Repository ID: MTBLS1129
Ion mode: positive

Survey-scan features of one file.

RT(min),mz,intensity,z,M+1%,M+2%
1.87,396.507,3.8e3,-,-,-
1.87,268.103,3.7e3,-,-,-
1.87,675.091,3.6e3,-,-,-
1.87,136.062,2.6e4,-,-,-
1.87,278.071,1.5e4,-,-,-
1.87,338.048,1.5e4,2,29,-
1.87,388.007,1.1e4,-,-,-
1.87,397.015,9.8e3,2,30,-
1.87,263.354,9.3e3,-,-,-
1.87,652.060,9.3e3,-,-,-
1.87,330.060,8.0e3,-,-,-
1.87,347.049,7.0e3,-,-,-
1.87,269.358,5.6e3,3,28,-
1.87,660.572,4.9e3,-,-,-
1.87,375.552,4.6e3,-,-,-
1.87,679.547,4.5e3,-,-,-
1.87,461.042,4.0e3,-,-,-
1.87,478.109,3.7e3,-,-,-
1.87,364.042,3.7e3,-,-,-
1.88,420.081,8.3e3,-,-,-
1.88,574.128,6.7e3,-,-,-
1.88,680.083,5.2e3,-,-,-
1.88,466.374,4.6e3,-,-,-
1.88,556.995,3.7e3,-,-,-
1.88,255.010,3.7e3,-,-,-
1.88,306.542,3.6e3,-,-,-
1.88,263.068,2.7e4,-,-,-
1.88,556.005,1.9e4,-,-,-
1.88,335.057,1.9e4,2,26,-
1.88,518.055,1.6e4,1,15,-
1.88,153.041,1.2e4,-,-,-
1.88,363.035,1.2e4,2,24,-
1.88,324.058,1.0e4,-,-,-
1.88,294.537,9.1e3,2,23,-
1.88,307.062,7.6e3,-,-,-
1.88,405.012,6.8e3,2,61,-
1.88,396.007,6.8e3,-,-,-
1.88,574.011,6.1e3,-,-,-
1.88,382.007,5.1e3,-,-,-
1.88,373.003,5.0e3,-,-,-
1.88,135.029,5.0e3,-,-,-
1.88,688.072,4.7e3,2,46,-
1.89,498.556,1.9e4,2,46,-
1.89,310.176,1.1e4,1,21,-
1.89,707.053,1.0e4,-,-,-
1.89,517.530,6.3e3,-,-,-
1.89,558.055,5.6e3,-,-,-
1.89,462.003,5.3e3,2,48,-
1.89,318.165,4.3e3,-,-,-
1.89,487.578,9.7e3,-,-,-
1.89,506.549,6.8e3,2,37,-
1.90,487.039,1.0e4,-,-,-
1.90,346.531,8.3e3,-,-,-
1.90,254.161,5.3e3,-,-,-
1.90,355.532,5.0e3,-,-,-
1.90,654.096,2.6e4,1,23,-
1.90,267.029,1.2e4,-,-,-
1.90,120.870,7.7e3,-,-,-
1.90,468.066,7.7e3,-,-,-
1.90,692.046,7.2e3,-,-,-
1.90,388.501,3.5e3,-,-,-
1.91,369.112,2.3e4,1,17,-
1.91,102.046,2.2e4,-,-,-
1.91,91.054,2.0e4,1,8,-
1.91,119.072,1.7e4,-,-,-
1.91,131.049,1.4e4,1,12,-
1.91,93.070,1.2e4,-,-,-
1.91,188.067,1.0e4,-,-,-
1.91,77.038,1.0e4,-,-,-
1.91,302.001,8.9e3,-,-,-
1.91,333.991,8.5e3,-,-,-
1.91,204.033,8.3e3,-,-,-
1.91,210.051,5.1e3,-,-,-
1.91,117.056,4.9e3,-,-,-
1.91,453.065,4.8e3,-,-,-
1.91,391.095,4.6e3,-,-,-
1.91,107.049,3.7e3,-,-,-
1.91,272.021,3.5e3,-,-,-
1.91,251.045,5.0e3,-,-,-
1.91,339.067,3.8e3,-,-,-
1.92,550.118,2.1e4,-,-,-
1.92,491.586,1.0e4,2,37,-
1.92,439.596,8.5e3,-,-,-
1.92,458.573,5.9e3,-,-,-
1.92,510.560,5.3e3,2,43,-
1.92,499.585,4.6e3,-,-,-
1.92,588.064,3.4e3,-,-,-
1.92,589.139,2.7e4,1,20,-
1.92,314.048,9.8e3,-,-,-
1.92,476.035,8.0e3,-,-,-
1.92,592.612,4.5e3,2,66,-
1.93,306.053,2.0e4,2,19,-
1.93,573.145,1.9e4,1,23,-
1.93,462.100,1.5e4,-,-,-
1.93,315.055,7.0e3,2,26,-
1.93,447.058,5.7e3,-,-,-
1.93,438.090,5.1e3,-,-,-
1.93,287.076,4.9e3,-,-,-
1.93,499.045,4.7e3,-,-,-
1.93,357.248,4.1e3,-,-,-
